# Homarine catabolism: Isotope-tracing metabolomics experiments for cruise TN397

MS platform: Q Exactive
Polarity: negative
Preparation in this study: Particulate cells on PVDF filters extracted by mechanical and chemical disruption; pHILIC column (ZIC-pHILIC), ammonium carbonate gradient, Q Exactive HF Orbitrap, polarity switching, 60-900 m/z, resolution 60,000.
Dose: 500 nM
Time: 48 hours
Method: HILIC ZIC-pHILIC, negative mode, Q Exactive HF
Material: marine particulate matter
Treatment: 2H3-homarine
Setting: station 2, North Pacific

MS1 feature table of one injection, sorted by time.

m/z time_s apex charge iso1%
473.283 227 5.5e4 - -
98.966 228 3.4e5 - -
147.030 228 6.2e4 - -
222.969 228 5.4e4 - -
82.960 229 9.6e4 - -
201.089 230 8.1e4 - -
101.034 230 4.8e4 - -
207.066 231 4.3e5 - -
248.765 231 7.8e4 - -
93.033 232 3.3e5 - -
163.076 232 9.2e4 - -
249.178 232 5.9e4 - -
76.987 234 5.3e5 - -
79.029 234 1.3e5 - -
211.097 234 9.8e4 - -
115.050 234 6.9e4 - -
134.046 234 3.2e5 - -
72.992 234 1.3e5 - -
141.001 234 1.1e5 - -
168.033 234 7.7e4 - -
228.070 234 7.6e4 - -
128.009 234 5.2e4 - -
205.065 234 4.8e4 - -
111.055 235 5.3e5 - -
66.008 235 4.9e5 - -
69.008 235 3.5e5 - -
108.056 235 3.4e5 - -
104.024 235 1.7e5 - -
161.046 235 1.7e5 - -
202.073 235 1.5e5 - -
84.044 235 1.1e5 - -
127.050 235 1.0e5 - -
138.030 235 9.9e4 - -
210.078 235 9.6e4 - -
199.073 235 9.5e4 - -
188.057 235 9.4e4 - -
139.050 235 7.6e4 - -
155.035 235 7.3e4 - -
187.073 235 6.7e4 - -
239.113 235 4.9e4 - -
116.034 235 4.5e4 - -
123.019 236 1.0e5 - -
140.046 236 9.2e4 - -
115.029 236 8.0e4 - -
101.060 237 2.6e5 - -
61.037 237 8.3e4 - -
183.067 237 8.2e4 - -
80.024 238 8.9e4 - -
203.103 238 7.8e4 - -
61.115 239 2.7e5 - -
135.030 239 1.5e5 - -
213.074 239 1.3e5 - -
203.093 239 8.3e4 - -
239.106 239 6.5e4 - -
101.034 239 5.5e4 - -
93.028 240 7.8e4 - -
110.071 240 4.6e4 - -
214.079 241 1.0e5 - -
188.905 241 6.6e4 - -
98.966 242 2.6e5 - -
61.036 244 1.1e5 - -
117.019 244 1.1e5 - -
316.739 244 5.7e4 - -
154.086 245 1.4e5 - -
213.089 245 1.0e5 - -
158.072 245 7.7e4 - -
211.073 245 6.5e4 - -
111.019 245 4.4e5 - -
174.067 245 7.5e4 - -
124.068 245 5.1e4 - -
134.059 246 7.4e4 - -
117.045 246 7.2e4 - -
121.059 246 6.7e4 - -
62.984 247 2.3e5 - -
146.965 248 1.6e5 - -
199.170 248 7.4e4 - -
61.961 249 2.3e5 - -
91.039 249 7.5e4 - -
227.202 249 5.1e4 - -
273.077 250 9.8e4 - -
222.970 250 6.2e4 - -
129.018 251 1.8e5 - -
213.073 251 1.1e5 - -
61.007 251 6.8e4 - -
174.067 252 6.5e4 - -
82.960 252 6.4e4 - -
238.128 252 5.4e4 - -
79.956 253 7.1e4 - -
135.067 255 3.8e5 - -
98.024 255 2.9e5 - -
67.029 255 2.5e5 - -
84.019 255 2.3e5 - -
112.050 255 1.8e5 - -
216.089 255 1.2e5 - -
152.046 255 1.2e5 - -
137.046 255 1.2e5 - -
173.046 255 1.0e5 - -
99.055 255 9.3e4 - -
87.019 255 8.9e4 - -
139.050 255 8.6e4 - -
147.030 255 8.6e4 - -
164.046 255 8.2e4 - -
138.030 255 7.8e4 - -
93.020 255 7.7e4 - -
112.039 255 7.6e4 - -
115.050 255 7.6e4 - -
88.039 255 7.1e4 - -
149.082 255 7.1e4 - -
203.093 255 7.0e4 - -
101.034 255 6.7e4 - -
214.081 256 1.1e5 - -
256.236 257 1.9e5 - -
61.027 257 1.4e5 - -
136.948 257 8.7e4 - -
117.055 257 6.2e4 - -
61.017 258 4.8e5 - -
61.998 258 1.1e5 - -
205.072 258 5.8e4 - -
77.968 259 5.1e4 - -
249.098 261 5.0e4 - -
151.050 262 5.1e4 - -
213.088 263 8.8e4 - -
76.987 264 3.8e5 - -
196.062 265 7.3e4 - -
239.113 265 4.7e4 - -
94.004 266 7.6e4 - -
146.054 266 6.9e4 - -
308.048 266 4.5e4 - -
95.024 267 4.9e5 - -
157.051 267 4.3e5 - -
93.008 267 3.0e5 - -
177.077 267 2.6e5 - -
98.035 267 1.3e5 - -
188.057 267 8.0e4 - -
211.073 267 7.5e4 - -
154.061 267 6.6e4 - -
176.082 267 6.4e4 - -
110.071 267 6.0e4 - -
179.057 267 4.8e4 - -
114.055 267 4.8e4 - -
146.071 268 2.6e5 - -
198.078 268 1.7e5 - -
115.029 268 1.0e5 - -
204.089 268 8.3e4 - -
228.089 268 7.3e4 - -
169.051 268 7.3e4 - -
237.089 268 5.7e4 - -
108.019 269 2.9e5 - -
158.046 269 1.4e5 - -
117.019 269 1.1e5 - -
149.082 269 8.4e4 - -
143.035 269 7.8e4 - -
201.089 269 6.3e4 - -
134.054 269 5.1e4 - -
155.035 270 7.9e4 - -
473.283 270 7.1e4 - -
131.043 270 5.9e4 - -
178.062 270 5.6e4 - -
189.089 270 5.5e4 - -
139.937 271 1.0e5 - -
119.035 271 7.8e4 - -
82.960 271 6.8e4 - -
93.019 271 6.7e4 - -
110.024 271 6.5e4 - -
83.043 271 5.4e4 - -
90.009 272 3.7e5 - -
97.040 272 3.7e5 - -
134.071 272 2.3e5 - -
161.083 272 2.3e5 - -
172.062 272 2.3e5 - -
94.040 272 1.2e5 - -
146.046 272 1.1e5 - -
108.039 272 1.1e5 - -
127.050 272 1.0e5 - -
187.073 272 7.7e4 - -
171.138 272 7.1e4 - -
80.024 272 6.3e4 - -
85.040 272 5.7e4 - -
108.044 272 5.6e4 - -
228.070 272 4.6e4 - -
118.040 273 5.2e5 - -
144.056 273 2.2e5 - -
165.074 273 1.2e5 - -
176.057 273 7.6e4 - -
311.169 273 4.7e4 - -
129.030 273 4.5e4 - -
239.106 274 8.2e4 - -
119.048 274 4.9e4 - -
134.046 275 1.4e5 - -
212.236 275 6.3e4 - -
227.105 275 5.9e4 - -
308.048 275 5.0e4 - -
93.045 276 8.8e4 - -
147.044 276 6.0e4 - -
176.093 276 5.1e4 - -
165.077 277 1.7e5 - -
117.020 277 9.6e4 - -
109.941 277 8.6e4 - -
243.100 277 6.5e4 - -
78.918 277 6.2e4 - -
106.097 277 6.1e4 - -
105.982 277 6.0e4 - -
118.941 278 6.1e4 - -
249.098 278 4.7e4 - -
91.039 279 6.1e4 - -
93.033 279 3.1e5 - -
100.003 280 7.4e4 - -
96.019 280 5.4e4 - -
61.998 281 1.2e5 - -
68.024 281 8.4e4 - -
172.121 281 7.5e4 - -
218.104 281 5.8e4 - -
96.044 281 5.0e4 - -
293.176 282 8.3e4 - -
117.055 282 7.0e4 - -
251.104 282 6.2e4 - -
268.946 283 5.7e4 - -
95.983 283 5.5e4 - -
126.030 284 6.0e4 - -
147.030 284 5.6e4 - -
248.766 285 9.8e4 - -
105.982 285 8.0e4 - -
211.912 285 7.7e4 - -
106.097 285 6.2e4 - -
212.240 285 5.2e4 - -
97.958 285 4.7e4 - -
96.008 286 1.0e5 - -
136.947 286 7.5e4 - -
94.931 286 6.9e4 - -
95.028 286 5.8e4 - -
112.014 286 5.6e4 - -
238.128 286 4.9e4 - -
67.029 287 2.8e5 - -
160.062 287 1.7e5 - -
174.078 287 1.6e5 - -
146.035 287 1.6e5 - -
148.062 287 1.3e5 - -
137.046 287 1.1e5 - -
101.023 287 1.0e5 - -
140.046 287 1.0e5 - -
112.051 287 1.0e5 - -
85.003 287 7.1e4 - -
249.178 287 6.8e4 - -
78.918 287 6.3e4 - -
116.034 287 6.3e4 - -
191.057 287 6.1e4 - -
93.020 287 5.9e4 - -
210.078 288 8.8e4 - -
98.966 289 2.9e5 - -
76.987 289 4.8e5 - -
214.081 289 1.2e5 - -
150.030 289 6.3e4 - -
211.073 289 4.7e4 - -
239.113 289 4.6e4 - -
228.070 292 5.3e4 - -
61.004 293 6.3e4 - -
154.061 293 6.2e4 - -
134.059 294 7.5e4 - -
115.050 294 5.0e4 - -
248.900 294 4.6e4 - -
186.078 295 3.6e5 - -
175.062 295 2.7e5 - -
189.078 295 2.4e5 - -
121.040 295 2.2e5 - -
135.055 295 1.6e5 - -
174.078 295 1.5e5 - -
200.094 295 1.5e5 - -
109.051 295 1.2e5 - -
160.051 295 1.2e5 - -
228.089 295 1.0e5 - -
201.078 295 9.7e4 - -
191.093 295 9.0e4 - -
215.105 295 8.8e4 - -
158.072 295 8.8e4 - -
139.050 295 8.8e4 - -
164.046 295 8.6e4 - -
126.030 295 8.3e4 - -
201.089 295 8.1e4 - -
178.073 295 8.0e4 - -
203.093 295 7.9e4 - -
150.030 295 7.1e4 - -
176.082 295 6.6e4 - -
187.073 295 6.3e4 - -
112.050 295 6.2e4 - -
137.071 295 6.1e4 - -
178.061 295 6.0e4 - -
237.089 295 5.5e4 - -
149.054 295 4.9e4 - -
132.019 295 4.7e4 - -
116.034 295 4.5e4 - -
213.089 296 1.1e5 - -
117.045 296 8.2e4 - -
122.024 296 6.3e4 - -
99.019 297 3.2e5 - -
161.046 297 1.6e5 - -
164.082 297 1.3e5 - -
183.067 297 1.2e5 - -
138.030 297 1.0e5 - -
94.004 297 9.4e4 - -
80.024 297 8.3e4 - -
125.071 297 7.8e4 - -
112.039 297 7.5e4 - -
93.028 297 7.1e4 - -
99.055 297 6.2e4 - -
143.035 297 5.2e4 - -
189.089 297 5.0e4 - -
75.008 298 5.0e5 - -
76.987 298 3.6e5 - -
96.056 298 3.5e5 - -
138.066 298 3.4e5 - -
65.997 298 2.9e5 - -
69.008 298 2.7e5 - -
104.024 298 1.7e5 - -
85.040 298 8.8e4 - -
215.009 298 5.6e4 - -
193.073 298 5.6e4 - -
207.066 299 8.4e4 - -
103.039 299 6.1e4 - -
199.170 299 5.5e4 - -
87.044 300 5.6e5 - -
249.178 300 8.6e4 - -
117.055 300 8.0e4 - -
95.028 300 6.8e4 - -
211.912 300 6.1e4 - -
115.006 300 4.9e4 - -
473.283 301 4.9e4 - -
95.983 302 4.6e4 - -
221.154 303 6.7e4 - -
61.009 303 5.5e4 - -
227.202 303 5.1e4 - -
266.090 304 2.1e5 - -
329.085 304 6.0e4 - -
239.106 305 8.4e4 - -
83.043 305 6.3e4 - -
76.987 306 2.2e5 - -
121.059 306 8.2e4 - -
213.089 306 7.8e4 - -
117.045 306 7.0e4 - -
101.034 306 6.2e4 - -
178.073 306 4.7e4 - -
77.968 307 4.9e4 - -
61.002 308 2.5e5 - -
135.043 309 9.1e4 - -
238.128 309 5.7e4 - -
79.956 309 1.5e5 - -
122.035 310 4.2e5 - -
162.066 310 2.8e5 - -
61.027 310 1.2e5 - -
188.093 310 1.2e5 - -
156.056 310 9.4e4 - -
187.073 310 8.9e4 - -
179.057 310 8.3e4 - -
201.089 310 7.8e4 - -
211.073 310 5.8e4 - -
178.062 310 5.3e4 - -
146.071 311 2.6e5 - -
172.062 311 2.3e5 - -
122.071 311 1.2e5 - -
112.050 311 7.6e4 - -
96.044 311 7.0e4 - -
146.046 311 6.8e4 - -
176.057 311 6.8e4 - -
82.960 311 6.6e4 - -
237.089 311 5.6e4 - -
147.055 311 5.3e4 - -
199.073 312 9.2e4 - -
135.050 313 2.2e5 - -
135.970 313 1.0e5 - -
170.996 313 9.3e4 - -
146.054 313 6.4e4 - -
138.940 313 6.2e4 - -
116.933 313 5.3e4 - -
88.987 313 5.0e4 - -
123.055 314 5.1e5 - -
152.001 314 5.0e5 - -
136.059 314 2.2e5 - -
213.089 314 1.1e5 - -
210.078 314 9.6e4 - -
140.985 314 7.3e4 - -
61.043 314 6.9e4 - -
164.046 314 6.9e4 - -
149.082 314 6.5e4 - -
228.089 314 6.4e4 - -
95.979 315 5.4e5 - -
198.078 315 1.7e5 - -
110.071 315 4.8e4 - -
84.027 316 1.0e5 - -
117.019 316 8.4e4 - -
169.051 316 5.8e4 - -
100.003 316 4.8e4 - -
108.056 317 3.3e5 - -
61.115 317 3.0e5 - -
84.019 317 1.8e5 - -
61.036 317 1.3e5 - -
115.050 317 9.0e4 - -
197.042 318 6.6e4 - -
99.055 318 4.9e4 - -
137.071 318 4.9e4 - -
78.966 319 5.6e4 - -
90.027 319 1.9e5 - -
